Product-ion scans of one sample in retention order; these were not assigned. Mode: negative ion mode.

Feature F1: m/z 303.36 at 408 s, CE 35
mz,intensity
154.13,25
196.32,100
197.25,6
238.42,21
256.44,16
257.17,7

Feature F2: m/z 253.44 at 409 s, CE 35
mz,intensity
136.35,50
148.27,43
161.60,15
164.52,10
168.46,13
170.30,10
176.10,4
180.46,26
190.74,61
192.03,13
193.37,11
195.45,61
206.62,83
207.72,22
208.41,42
208.86,9
212.37,13
212.90,11
215.09,14
222.26,13
225.28,11
253.36,100

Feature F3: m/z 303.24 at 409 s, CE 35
mz,intensity
154.28,45
196.31,100
238.46,23
256.45,10

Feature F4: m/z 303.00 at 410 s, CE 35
mz,intensity
154.29,40
196.33,100
238.46,34
256.41,21
258.75,8
282.43,5

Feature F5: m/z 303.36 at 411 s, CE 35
mz,intensity
154.32,47
196.38,100
238.43,29
303.74,18

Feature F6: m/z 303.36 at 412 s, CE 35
mz,intensity
136.19,20
154.31,100
196.29,45
303.57,69

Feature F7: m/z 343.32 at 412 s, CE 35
mz,intensity
170.03,4
186.00,6
194.48,18
198.46,26
199.08,5
214.51,33
217.95,6
238.41,11
240.36,11
252.60,48
254.51,16
258.14,6
262.20,6
274.53,24
278.63,11
280.50,15
282.26,24
283.19,11
296.70,44
298.67,12
302.54,53
308.59,100
322.48,81
323.98,7
324.59,12

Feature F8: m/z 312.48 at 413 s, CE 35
mz,intensity
110.11,2
137.38,3
138.68,3
166.23,2
168.47,9
188.46,5
206.16,3
208.09,3
208.57,2
216.84,2
220.64,4
222.02,2
224.28,2
226.54,2
228.15,2
244.33,3
248.34,5
252.41,3
264.67,3
272.31,22
275.94,2
277.27,5
278.67,8
284.59,2
292.37,16
293.90,2
294.35,3
312.39,100

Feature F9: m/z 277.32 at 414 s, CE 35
mz,intensity
126.47,14
142.51,14
145.32,39
146.07,32
152.25,14
164.39,16
166.29,11
190.71,15
192.27,100
196.89,5
204.55,12
212.32,16
212.86,7
216.50,65
228.34,28
231.99,6
232.43,21
236.47,14
256.34,63
257.20,14
258.09,7
277.32,25

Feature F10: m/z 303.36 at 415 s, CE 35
mz,intensity
154.32,66
154.86,18
196.36,100
303.66,93

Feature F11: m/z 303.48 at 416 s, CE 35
mz,intensity
197.24,100
239.22,15

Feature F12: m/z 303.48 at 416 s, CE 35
mz,intensity
154.27,25
196.22,26
197.10,15
198.20,5
238.29,5
239.28,3
303.78,100

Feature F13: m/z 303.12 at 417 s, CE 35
mz,intensity
154.31,57
196.33,100
238.36,24
256.23,10

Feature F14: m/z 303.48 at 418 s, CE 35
mz,intensity
154.17,29
196.33,57
197.39,47
303.81,100

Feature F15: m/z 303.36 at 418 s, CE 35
mz,intensity
154.26,100
196.58,51

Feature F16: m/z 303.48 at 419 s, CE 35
mz,intensity
154.02,21
196.31,100
197.24,76
198.20,32
238.80,32
239.27,18
257.30,11

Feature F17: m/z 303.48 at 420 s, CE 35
mz,intensity
137.07,1
154.18,29
156.03,1
195.95,10
196.51,30
197.91,11
256.32,7
257.28,11
303.69,100

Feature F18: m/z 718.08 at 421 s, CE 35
mz,intensity
281.76,18
302.26,56
302.77,35
303.68,25
304.86,16
310.64,76
328.77,15
340.55,20
353.69,41
365.35,17
380.49,27
409.32,18
416.34,24
421.78,18
437.40,18
444.36,18
450.75,24
465.67,43
472.47,20
488.26,20
489.75,17
535.67,37
544.60,16
545.55,15
610.90,25
657.63,16
677.48,28
717.89,100

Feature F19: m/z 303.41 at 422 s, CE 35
mz,intensity
154.22,46
155.04,5
196.48,100
238.59,23
256.73,14
303.69,75

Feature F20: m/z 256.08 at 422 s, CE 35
mz,intensity
109.44,60
121.40,31
122.36,22
126.06,4
143.18,11
155.04,47
171.28,42
173.19,36
182.76,60
185.30,31
186.87,24
190.23,18
191.40,38
194.51,100
195.18,64
195.78,40
207.53,31
209.61,36
210.36,22
211.36,31
212.07,7
215.86,51
235.44,89
236.36,31
237.45,40

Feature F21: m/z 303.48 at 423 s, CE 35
mz,intensity
154.40,24
195.84,1
196.31,13
197.35,17
238.19,5
257.16,2
303.71,100

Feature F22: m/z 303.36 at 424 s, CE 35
mz,intensity
136.30,10
154.30,100
155.17,6
196.29,17

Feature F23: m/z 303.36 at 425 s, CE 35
mz,intensity
154.25,27
155.03,7
196.28,100
238.29,27
242.88,7
256.45,17

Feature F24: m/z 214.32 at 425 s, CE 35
mz,intensity
155.39,100
156.50,7
214.42,21

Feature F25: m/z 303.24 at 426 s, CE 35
mz,intensity
136.38,21
154.27,100
196.45,47

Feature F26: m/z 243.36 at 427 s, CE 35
mz,intensity
128.14,51
130.30,15
133.68,18
138.45,25
146.57,18
154.24,69
158.18,6
161.16,6
178.39,12
180.61,86
181.31,92
182.29,71
197.82,9
198.39,78
199.00,22
214.45,28
222.13,20
222.54,12
224.52,100
225.81,5
243.51,46

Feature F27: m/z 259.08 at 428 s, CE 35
mz,intensity
154.40,31
156.27,99
168.13,6
170.30,8
174.33,34
175.13,5
178.54,9
190.17,8
192.27,9
192.72,5
194.45,16
196.54,27
198.36,100
199.11,11
210.69,12
212.56,5
218.26,27
230.24,24
238.36,42
240.39,24
259.44,6

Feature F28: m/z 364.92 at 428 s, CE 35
mz,intensity
164.30,5
170.14,16
194.46,9
198.24,7
206.52,25
214.21,10
220.44,21
222.89,6
230.40,12
232.28,10
238.35,7
240.53,23
260.43,36
276.19,20
280.45,8
284.46,18
292.31,15
296.37,16
300.37,12
302.78,15
304.48,77
316.45,28
318.40,27
318.84,10
321.08,6
324.44,100
344.45,100
346.49,11

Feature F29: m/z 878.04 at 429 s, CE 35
mz,intensity
298.40,74
304.84,20
306.80,40
315.27,43
338.42,26
367.73,29
372.72,26
393.40,51
402.53,34
406.32,34
409.51,34
451.63,20
469.93,100
470.34,17
481.56,60
505.35,26
573.60,60
591.58,23
603.47,51
609.48,29
697.56,23
769.83,23
817.68,43
837.98,26
857.74,80
859.84,74
877.71,69
878.06,40

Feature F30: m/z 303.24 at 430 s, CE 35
mz,intensity
154.25,48
196.39,100
238.53,14
256.49,15
282.30,6

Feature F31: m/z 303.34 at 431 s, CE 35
mz,intensity
154.28,26
155.10,6
196.29,100
256.44,10
282.15,5

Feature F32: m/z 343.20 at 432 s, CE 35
mz,intensity
158.47,8
198.19,45
220.30,11
226.26,5
241.34,49
254.97,21
262.40,16
262.77,11
267.41,8
276.24,5
282.48,53
296.36,41
297.09,4
302.30,100
306.72,33
308.91,21
314.40,37
322.46,66

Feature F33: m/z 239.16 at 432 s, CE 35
mz,intensity
110.52,10
136.20,9
144.48,5
150.41,5
153.48,5
154.32,69
166.21,8
170.39,14
174.44,10
176.62,7
178.32,9
190.32,20
192.19,13
194.47,100
196.34,32
198.16,16
210.12,5
218.25,41
220.38,22
222.43,13

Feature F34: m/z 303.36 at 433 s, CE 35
mz,intensity
154.27,44
196.33,90
238.21,15
256.34,17
258.72,4
303.62,100

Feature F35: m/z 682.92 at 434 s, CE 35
mz,intensity
172.65,12
302.53,13
304.68,11
340.32,9
346.41,11
364.43,10
376.49,9
392.35,11
410.28,18
414.12,11
422.51,14
436.50,22
456.54,12
458.38,22
462.59,13
476.28,11
478.91,9
516.59,16
534.56,27
536.51,12
538.48,19
562.56,9
582.63,18
602.64,15
622.57,16
642.66,17
662.59,21
682.77,100

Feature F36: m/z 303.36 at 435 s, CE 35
mz,intensity
154.29,100
196.48,39

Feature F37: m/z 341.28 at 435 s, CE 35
mz,intensity
154.40,10
176.16,7
196.34,51
216.44,11
236.38,18
238.48,100
241.14,4
254.45,4
272.26,5
280.48,69
300.45,22
320.42,10
322.97,5

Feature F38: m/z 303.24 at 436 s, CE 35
mz,intensity
154.23,51
196.51,100
198.22,57
216.48,27
239.88,39
254.04,4
256.77,8

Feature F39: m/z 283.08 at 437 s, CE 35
mz,intensity
132.43,31
138.18,14
158.63,47
166.28,11
170.32,11
176.37,22
178.50,27
182.12,4
192.24,27
193.23,6
194.28,22
198.37,16
198.90,5
202.44,20
213.87,9
216.25,32
218.21,15
220.67,11
222.43,82
234.60,15
236.54,45
238.42,14
242.24,100
254.22,4
262.53,61
264.71,14

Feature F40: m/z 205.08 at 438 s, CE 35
mz,intensity
104.07,8
116.36,45
120.38,36
136.37,18
140.24,5
144.14,12
154.22,9
158.74,11
164.49,100
177.00,12
184.30,63
184.68,7

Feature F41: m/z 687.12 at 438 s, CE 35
mz,intensity
336.13,35
368.70,54
384.32,38
398.43,75
412.44,54
417.45,40
422.41,60
424.32,62
432.33,46
433.66,36
442.46,33
454.44,49
458.38,41
462.47,63
464.52,60
482.53,100
498.48,57
502.45,49
506.42,33
522.44,35
526.47,36
542.48,40
586.65,79
606.64,49
626.63,70
646.65,40
666.62,68
686.75,95

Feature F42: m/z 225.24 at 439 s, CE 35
mz,intensity
108.58,5
110.33,5
116.30,5
136.45,18
144.57,6
156.26,20
160.09,8
164.34,6
176.45,22
180.35,45
184.32,24
204.54,100
205.54,5
225.35,12

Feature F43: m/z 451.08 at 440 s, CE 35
mz,intensity
260.28,19
266.35,10
284.16,11
302.40,15
304.27,13
306.38,100
308.77,16
310.40,11
314.33,14
316.43,11
322.35,11
326.41,22
330.47,23
340.36,13
342.47,16
344.26,12
346.30,15
350.36,12
358.42,8
362.39,16
366.43,15
370.49,25
386.53,10
390.45,28
404.77,35
410.41,39
422.34,8
430.37,58

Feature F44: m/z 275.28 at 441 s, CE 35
mz,intensity
118.42,12
142.10,11
142.98,12
146.19,5
162.96,4
166.32,31
169.46,5
170.41,32
190.31,17
194.28,9
196.46,5
207.60,14
214.41,55
226.41,23
230.49,27
231.34,5
232.25,43
234.55,41
246.72,6
254.30,100
256.43,7
275.52,15

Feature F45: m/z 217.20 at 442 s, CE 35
mz,intensity
110.54,25
132.37,59
136.20,55
138.05,6
148.33,17
152.29,64
155.52,67
156.22,17
156.76,45
160.45,27
168.22,17
171.30,21
172.33,47
176.25,100
177.18,8
188.11,36
196.32,78
197.06,17
198.49,67
217.32,30

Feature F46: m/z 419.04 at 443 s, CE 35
mz,intensity
171.38,57
194.42,13
199.45,55
234.35,13
254.38,28
255.54,11
272.44,14
274.29,22
294.44,19
298.22,25
300.29,10
302.31,13
310.80,25
312.53,31
314.42,67
316.39,21
318.52,35
332.40,8
334.41,15
338.35,47
340.26,8
350.58,21
358.45,80
370.49,19
372.52,10
378.42,100
398.39,97
400.55,29

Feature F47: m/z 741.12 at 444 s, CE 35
mz,intensity
310.67,40
376.48,66
398.50,77
412.41,40
422.49,86
428.29,100
430.62,69
444.57,63
448.36,80
466.48,40
471.42,46
472.50,40
484.53,40
492.60,51
495.98,46
496.79,63
516.37,43
536.48,43
560.31,40
576.66,46
600.54,40
636.84,51
640.83,51
660.80,51
680.60,97
700.80,69
720.63,46
740.76,74

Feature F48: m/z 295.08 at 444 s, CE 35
mz,intensity
158.45,21
162.30,27
164.24,19
168.55,7
170.13,20
178.20,15
178.68,5
188.48,17
190.39,30
192.67,12
194.74,14
196.92,41
198.20,17
206.23,35
210.25,10
214.64,17
226.35,7
230.39,40
234.19,69
236.40,10
246.26,39
250.73,7
254.44,100
263.76,15
266.43,49
274.31,100
275.98,22
276.95,17

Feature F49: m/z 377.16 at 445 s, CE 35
mz,intensity
166.26,5
208.22,9
210.32,8
216.47,7
244.32,5
250.11,6
252.37,9
268.42,5
272.71,6
286.68,22
288.39,9
292.28,19
296.33,10
308.37,8
310.67,9
312.50,15
316.43,93
328.51,12
330.75,43
332.48,8
336.30,75
348.57,7
356.45,100
358.35,9

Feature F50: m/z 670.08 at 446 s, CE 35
mz,intensity
118.14,100
200.06,27
224.40,30
252.50,36
281.68,90
283.68,87
302.78,28
306.24,33
309.71,33
310.32,46
312.14,32
324.42,43
332.57,45
352.38,44
354.48,30
375.27,84
376.36,29
395.60,44
414.83,45
418.33,34
465.42,31
477.47,40
485.57,31
503.46,34
505.43,34
589.51,44
629.85,35
670.04,51

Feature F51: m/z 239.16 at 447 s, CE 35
mz,intensity
100.13,6
110.31,8
130.44,8
132.36,14
134.27,29
141.96,9
154.30,83
168.49,22
170.37,36
170.88,8
174.20,18
178.30,28
190.24,11
190.92,11
192.23,10
194.54,72
196.37,45
198.34,100
210.65,24
218.36,81
220.54,9
222.39,44

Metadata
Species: Mus musculus
MS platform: ABI Sciex 5500 QTrap
Run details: time: embryonic day 18.5; genotype: wild type; method: EMS with IDA, negative mode, C18; material: embryonic eye lens; sample source: Eye lens tissue; chromatography: Reversed phase; Thermo Accucore C18 (100 x 4.6mm, 2um)
Title: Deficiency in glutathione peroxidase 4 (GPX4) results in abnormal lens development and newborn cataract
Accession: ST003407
